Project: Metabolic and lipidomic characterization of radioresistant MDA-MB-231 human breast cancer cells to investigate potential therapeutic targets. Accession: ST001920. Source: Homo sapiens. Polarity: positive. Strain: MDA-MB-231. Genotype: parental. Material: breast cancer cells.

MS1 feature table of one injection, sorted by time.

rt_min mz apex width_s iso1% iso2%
0.72 896.9 1.7e4 2 - -
0.73 1036.4 2.2e4 10 - -
0.73 842.9 1.9e4 10 - -
0.73 795.1 1.8e4 1 - -
0.73 785.1 2.9e4 3 - -
0.73 677.0 2.2e4 6 - -
0.73 564.2 2.2e4 6 - -
0.73 1034.3 2.0e4 4 - -
0.73 835.3 1.9e4 4 - -
0.73 1071.3 1.8e4 3 - -
0.73 592.8 3.4e4 5 - -
0.73 508.6 2.6e4 6 - -
0.73 1169.4 2.0e4 6 - -
0.73 797.2 1.9e4 5 - -
0.73 600.0 1.7e4 2 - -
0.73 762.6 3.2e4 2 - -
0.73 607.3 2.0e4 1 - -
0.73 744.3 1.7e4 4 - -
0.73 797.7 2.5e4 2 - -
0.73 580.2 2.0e4 3 - -
0.73 944.0 1.9e4 5 - -
0.73 987.5 1.8e4 5 - -
0.74 784.6 3.3e4 10 - -
0.74 718.5 2.5e4 7 - -
0.74 822.0 2.3e4 18 - -
0.74 1071.8 1.8e4 8 - -
0.74 1056.4 1.7e4 3 - -
0.74 773.7 1.7e4 2 - -
0.74 532.2 2.8e4 6 - -
0.74 684.1 2.3e4 7 - -
0.74 796.4 2.2e4 13 - -
0.74 985.1 2.1e4 1 - -
0.74 1169.1 2.0e4 4 67 -
0.74 1044.6 1.8e4 4 - -
0.74 1071.5 1.8e4 1 - -
0.74 562.7 1.7e4 3 - -
0.74 986.3 2.5e4 13 - -
0.74 720.8 2.3e4 1 - -
0.74 642.1 2.1e4 5 - -
0.74 537.1 1.8e4 6 - -
